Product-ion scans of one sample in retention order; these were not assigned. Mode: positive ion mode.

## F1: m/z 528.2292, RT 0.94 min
**LARGE (30-100%)** 246.134,200.128
**MEDIUM (5-30%)** 464.213,247.138,228.124,218.139,210.114,190.071,131.058,115.040,97.028
**SMALL (0-5%)** 378.178,332.176,229.126,166.123

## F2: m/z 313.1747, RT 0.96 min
**LARGE (30-100%)** 276.158,272.176,270.108,265.987,255.154,255.130,251.028,249.145,245.096,231.124,229.121,222.070,216.066,213.131,195.111,195.085,185.093,182.126,173.125,172.949,162.041,159.942,155.082,152.056,138.068,136.075,129.103,127.090,112.050,111.063,110.071,97.103,86.095,85.084,84.080,84.043

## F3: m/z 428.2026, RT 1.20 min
**LARGE (30-100%)** 410.168,404.221,384.208,352.159,330.200,329.191,321.015,304.120,298.146,295.789,294.127,268.852,260.127,255.152,232.097,199.107,199.074,194.120,189.087,187.068,180.080,175.120,172.956,171.075,169.060,164.118,159.075,142.049,141.068,130.046,127.087,124.035,112.052,103.056,102.055,97.028

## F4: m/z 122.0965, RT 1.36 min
**LARGE (30-100%)** 105.069,103.054,79.054
**MEDIUM (5-30%)** 106.071,105.045,104.057,95.049,77.038
**SMALL (0-5%)** 81.033,78.037

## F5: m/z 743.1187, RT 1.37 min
**LARGE (30-100%)** 622.029
**MEDIUM (5-30%)** 623.030,122.097,105.069
**SMALL (0-5%)** 123.101

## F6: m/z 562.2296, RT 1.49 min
**LARGE (30-100%)** 280.118,262.107
**MEDIUM (5-30%)** 522.624,412.162,387.150,340.084,282.127,275.108,252.128,240.141,235.119,234.121,209.128,201.121,189.087,171.076,166.092,142.082,140.039,137.069,136.033,132.078,127.837
**SMALL (0-5%)** 549.229,498.198,430.868,380.104,346.156,340.197,267.144,263.115,226.122,217.111,216.103,162.091,133.064

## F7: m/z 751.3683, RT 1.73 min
**LARGE (30-100%)** 751.373
**MEDIUM (5-30%)** 748.285,741.212,730.005,711.916,706.997,699.387,667.465,654.251,632.370,629.521,583.013,562.175,559.978,540.010,519.030,512.210,493.032,492.162,490.695,480.090,478.976,470.154,435.992,395.958,394.124,380.149,316.144,245.075,244.168,231.107,226.158,226.105,141.102,128.071,115.036

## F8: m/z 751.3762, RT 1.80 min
**LARGE (30-100%)** 751.379
**MEDIUM (5-30%)** 708.377,706.001,608.308,605.215,603.182,601.926,589.993,582.958,580.162,564.169,553.049,541.143,540.007,531.324,529.520,522.182,497.182,487.709,484.254,469.283,469.254,457.981,451.709,451.192,412.785,393.176,380.155,341.196,302.195,301.196,283.106,237.051,130.165,129.109,129.053

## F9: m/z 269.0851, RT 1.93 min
**LARGE (30-100%)** 211.144,183.149
**MEDIUM (5-30%)** 253.166,212.149,98.060

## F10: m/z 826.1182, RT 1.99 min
**LARGE (30-100%)** 622.028,188.070
**MEDIUM (5-30%)** 623.039,205.096
**SMALL (0-5%)** 624.032

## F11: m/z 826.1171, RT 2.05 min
**LARGE (30-100%)** 622.030,188.070
**MEDIUM (5-30%)** 623.030,205.097,189.073

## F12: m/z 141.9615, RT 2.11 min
**LARGE (30-100%)** 115.053
**MEDIUM (5-30%)** 131.975,117.063,116.970,116.062,111.969,103.051,96.009,84.959
**SMALL (0-5%)** 118.941

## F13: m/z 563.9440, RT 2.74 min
**LARGE (30-100%)** 188.070,183.149
**MEDIUM (5-30%)** 562.288,561.254,551.231,513.247,500.810,459.258,441.673,416.350,410.133,400.148,370.141,355.137,351.260,337.194,322.136,277.154,264.140,229.154,211.145,205.092,189.076,185.126,184.151,181.143,169.100,160.094,159.095,155.083,136.078,134.097,132.079,120.082,98.094,86.096

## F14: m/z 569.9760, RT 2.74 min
**LARGE (30-100%)** 227.101,219.151,217.134,186.121,185.170,121.081,120.082
**MEDIUM (5-30%)** 507.786,507.253,499.792,485.250,474.712,458.249,427.240,397.210,379.101,370.655,339.176,316.167,314.173,312.156,309.164,298.178,277.094,247.147,247.110,229.123,223.107,213.125,211.142,201.125,183.152,169.100,129.101,127.085,86.095

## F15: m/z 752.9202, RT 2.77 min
**LARGE (30-100%)** 653.369,638.348,637.334,588.308,453.244,425.247,344.182,340.160,227.105,215.138
**MEDIUM (5-30%)** 731.920,659.356,640.355,637.806,634.324,626.265,622.026,608.279,564.264,561.074,545.803,541.288,540.287,503.517,472.235,440.260,415.225,352.156,316.187,315.082,286.181,244.130,243.149,226.121,216.144,86.095

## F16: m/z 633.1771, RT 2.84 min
**LARGE (30-100%)** 633.179
**MEDIUM (5-30%)** 331.098,303.091
**SMALL (0-5%)** 631.157,622.027,537.310,528.269,487.116,484.117,483.111,436.264,436.223,435.262,412.744,408.236,399.231,395.060,377.051,337.059,332.101,325.071,301.071,285.076,284.159,284.123,280.123,267.116,245.092,228.132,227.100,201.122,186.123,177.059,136.079,120.079,86.097

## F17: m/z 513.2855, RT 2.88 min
**LARGE (30-100%)** 455.269,342.177,245.112
**MEDIUM (5-30%)** 486.282,472.289,458.290,456.265,427.277,425.216,375.243,318.178,246.120,227.101,217.134,209.092,199.143,195.117,185.164,183.151,171.148,126.056,121.084,120.080,101.072,84.083,84.045
**SMALL (0-5%)** 487.187,383.170,343.161,306.142,260.161,251.149,236.196,217.046,167.116,162.059

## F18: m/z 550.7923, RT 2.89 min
**LARGE (30-100%)** 365.219,337.220,230.114,217.132
**MEDIUM (5-30%)** 536.344,484.297,468.271,464.291,463.939,440.255,438.788,411.101,405.667,399.231,366.221,365.666,364.252,364.164,360.192,338.231,281.156,252.136,235.144,231.113,218.146,213.083,203.123,200.141,188.072,183.156,170.205,155.079,136.074,133.065,129.106,86.096

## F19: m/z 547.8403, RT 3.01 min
**LARGE (30-100%)** 376.716,376.218,362.217,313.689,231.171,211.146,86.095
**MEDIUM (5-30%)** 547.845,507.294,488.317,484.856,478.984,434.430,433.263,425.211,421.221,415.239,400.704,362.718,353.129,346.329,318.139,304.683,302.190,254.158,244.106,232.174,201.125,187.108,184.155,183.146,158.139,136.080,117.051,98.062

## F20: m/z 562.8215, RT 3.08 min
**LARGE (30-100%)** 486.284,455.262,427.275,425.223,358.210,344.182,342.179,326.174,292.165,227.104,214.139,199.109,171.150,118.086
**MEDIUM (5-30%)** 555.327,543.213,472.294,456.267,454.216,428.274,389.224,385.068,370.001,343.180,339.145,312.159,306.143,247.129,229.123,228.105,217.136,209.093,208.111,201.121,120.078,84.042

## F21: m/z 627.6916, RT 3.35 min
**LARGE (30-100%)** 624.034,86.095
**MEDIUM (5-30%)** 625.036,623.033,622.772,622.024,618.284,601.628,561.756,560.026,559.990,559.848,529.327,525.176,514.984,506.309,488.234,455.150,437.175,437.073,403.159,397.270,396.011,356.922,320.053,310.212,292.121,275.111,268.068,250.099,233.174,226.124,213.158,192.939,185.132,84.086

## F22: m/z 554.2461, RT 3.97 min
**LARGE (30-100%)** 554.246
**MEDIUM (5-30%)** 536.228
**SMALL (0-5%)** 552.002,549.064,540.000,538.224,537.238,535.337,533.208,533.078,521.277,519.229,518.228,500.216,500.181,496.145,479.212,455.133,439.938,437.985,436.054,434.984,429.856,418.130,418.081,413.267,395.155,359.232,317.099,311.690,305.995,263.147,242.199,184.075,173.023,172.070

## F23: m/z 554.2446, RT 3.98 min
**LARGE (30-100%)** 554.247
**MEDIUM (5-30%)** 536.227
**SMALL (0-5%)** 539.234,538.242,537.244,518.222,516.198,513.998,511.193,510.171,505.201,503.268,500.218,493.152,490.057,484.272,470.201,462.186,443.207,431.462,423.143,412.690,401.225,397.111,383.997,378.786,353.241,331.858,321.114,319.243,282.027,259.140,184.072,166.994,152.935,110.068

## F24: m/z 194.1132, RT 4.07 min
**LARGE (30-100%)** 135.044,107.048
**MEDIUM (5-30%)** 171.032,170.912,163.961,157.949,140.954,136.928,133.099,123.078,122.032,110.975,110.070,107.084,95.087,88.950,84.960,81.032,79.052
**SMALL (0-5%)** 175.916,162.900,139.076,136.050,119.020,94.037,91.054

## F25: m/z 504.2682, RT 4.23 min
**LARGE (30-100%)** 488.265,486.241,468.235,460.273,457.150,432.222,431.255,425.261,415.379,403.164,381.163,370.937,360.092,354.949,354.246,354.203,341.076,336.881,334.861,325.929,306.850,302.883,299.058,298.111,292.919,289.941,289.895,288.956,250.876,219.115,204.998,196.903,186.927,181.161,120.085,80.947

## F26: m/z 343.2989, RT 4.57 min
**LARGE (30-100%)** 240.233
**MEDIUM (5-30%)** 323.151,310.026,302.962,299.105,289.095,280.157,258.989,253.036,245.079,241.235,232.925,226.955,225.925,221.056,204.928,203.111,191.060,184.881,183.174,152.971,145.066,132.933,131.001,114.089,84.958
**SMALL (0-5%)** 332.214,287.191,213.986

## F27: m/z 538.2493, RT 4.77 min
**LARGE (30-100%)** 538.250
**MEDIUM (5-30%)** 521.242,520.240,502.226,472.065,407.037,348.103,184.079,104.106,86.094
**SMALL (0-5%)** 534.666,522.226,503.229,476.074,463.166,449.683,444.010,439.200,439.070,429.219,425.180,422.063,407.175,398.949,389.937,375.806,371.965,355.265,354.850,350.873,347.214,336.263,310.042,301.035,298.125,98.058

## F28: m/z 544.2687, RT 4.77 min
**LARGE (30-100%)** 544.271
**MEDIUM (5-30%)** 463.898,264.928,177.055
**SMALL (0-5%)** 542.370,542.241,535.210,526.255,523.255,508.269,508.236,508.203,507.165,506.176,505.212,483.657,446.195,445.024,442.840,386.780,379.799,359.024,352.840,351.918,308.898,306.887,305.067,303.094,260.901,238.136,213.808,204.172,193.866,171.111,154.944,140.895

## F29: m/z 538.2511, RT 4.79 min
**LARGE (30-100%)** 538.249,520.249
**MEDIUM (5-30%)** 518.326,507.120,504.208,502.231,502.197,492.767,461.441,460.957,456.094,446.832,433.822,428.960,409.938,409.122,373.835,359.354,338.407,333.187,318.877,304.961,299.903,295.034,275.072,248.028,243.921,238.913,231.992,223.008,184.073,104.106
**SMALL (0-5%)** 503.517,363.799,355.267,133.099

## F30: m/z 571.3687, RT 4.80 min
**LARGE (30-100%)** 571.370
**MEDIUM (5-30%)** 569.313,562.773,555.902,554.935,553.373,535.052,520.958,476.935,468.981,465.157,463.143,459.232,458.205,453.995,446.957,436.771,401.135,381.926,368.868,351.026,341.217,340.048,339.045,322.860,311.213,311.128,254.205,252.012,246.111,233.912,230.997,197.088,168.856,156.947,155.013

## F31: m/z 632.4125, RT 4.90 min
**LARGE (30-100%)** 355.263
**MEDIUM (5-30%)** 483.261,466.255,465.253,448.246,447.239,431.275,373.274,357.271,356.266
**SMALL (0-5%)** 374.280,337.255

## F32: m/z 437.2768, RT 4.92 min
**LARGE (30-100%)** 427.195,409.183,356.267,355.263
**MEDIUM (5-30%)** 435.243,428.180,412.187,410.181,409.138,408.170,407.158,405.151,389.040,382.223,373.265,340.235,310.219,301.220,291.095,273.135,263.183,259.166,246.155,229.121,223.164,222.159,201.166,199.151,193.129,187.113,182.010,148.065,137.058,127.076,120.088,107.084

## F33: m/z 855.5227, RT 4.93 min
**LARGE (30-100%)** 855.530,465.255,447.245
**MEDIUM (5-30%)** 644.014,607.360,483.265,449.259,448.242,356.264,355.262
**SMALL (0-5%)** 835.282,821.293,723.747,676.345,674.043,658.727,652.399,652.208,642.914,642.695,466.265,466.139,456.264,449.368,431.277,383.214,337.184,314.141,245.153,245.127,216.175,216.143,164.943,163.059,159.095,86.095

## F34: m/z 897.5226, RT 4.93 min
**LARGE (30-100%)** 491.231,489.236
**MEDIUM (5-30%)** 861.550,857.550,855.529,490.239,466.263,454.265,453.259,431.280,355.262,80.947
**SMALL (0-5%)** 856.537,445.204,373.277

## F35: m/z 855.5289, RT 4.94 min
**LARGE (30-100%)** 855.531,465.250,447.246
**MEDIUM (5-30%)** 483.264,467.260,466.257,448.245,431.282,355.272,86.097
**SMALL (0-5%)** 801.787,771.348,737.352,699.356,691.842,682.356,676.798,656.987,653.200,651.376,651.273,579.332,473.240,469.238,454.277,450.815,438.229,432.274,414.275,412.228,380.205,376.213,283.114,275.099,255.931,84.046

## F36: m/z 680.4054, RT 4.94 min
**LARGE (30-100%)** 373.270,355.263
**MEDIUM (5-30%)** 651.894,642.370,632.920,632.414,625.385,614.396,545.216,465.256,447.254,439.252,437.221,410.255,375.285,374.282,356.267,337.248
**SMALL (0-5%)** 651.372,614.349,606.382,589.155,483.262,428.765,189.093

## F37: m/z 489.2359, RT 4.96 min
**LARGE (30-100%)** 465.254,453.255,447.240,431.276
**MEDIUM (5-30%)** 483.275,466.256,458.234,456.231,454.256,433.242,432.277,430.227,429.231,420.238,411.704,411.213,402.987,355.257,288.011,267.206,238.792,228.160,214.166,213.168,198.952,176.050,171.113,169.085,159.083,149.125,145.102,135.011,107.085,97.067,95.087,80.946

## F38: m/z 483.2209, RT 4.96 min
**LARGE (30-100%)** 465.252,447.240
**MEDIUM (5-30%)** 466.251,455.104,440.146,433.477,430.243,429.218,427.157,420.722,412.225,411.217,402.132,396.875,396.002,379.211,373.399,368.871,362.972,356.258,355.261,313.901,296.249,284.134,277.186,276.964,265.060,261.185,255.123,224.846,199.113,160.116,159.118,142.940,94.073,85.098

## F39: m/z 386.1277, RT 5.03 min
**LARGE (30-100%)** 386.132,231.128,230.116,229.109
**MEDIUM (5-30%)** 357.860,341.074,339.063,338.891,329.017,321.160,321.125,320.148,318.940,317.201,312.124,306.142,299.152,293.934,268.933,264.308,257.020,248.888,245.931,232.128,231.093,229.050,228.127,212.143,204.009,160.084,158.072,157.044,157.009,156.005,129.100,108.045

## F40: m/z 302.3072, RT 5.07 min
**LARGE (30-100%)** 302.304
**MEDIUM (5-30%)** 284.994,284.283,240.878,231.003,220.908,214.893,209.056,202.989,197.012,191.856,187.110,185.133,176.892,173.098,160.946,157.017,118.921,106.085,102.969,93.071,88.073
**SMALL (0-5%)** 264.978,261.141,258.281,247.062,243.085,214.914,206.930,187.885,181.948,181.029,164.986,152.891,151.016

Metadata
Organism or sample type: Cellulosilyticum lentocellum
Instrument: maXis
Sample: material: bacterial culture; strain: Lachnospiraceae sp. CC70A; medium: fecal culture medium with bile salts; extract: methanol; time: 72 h anaerobic incubation; method: polar C18 reverse phase, positive ESI, maXis Q-ToF
Study: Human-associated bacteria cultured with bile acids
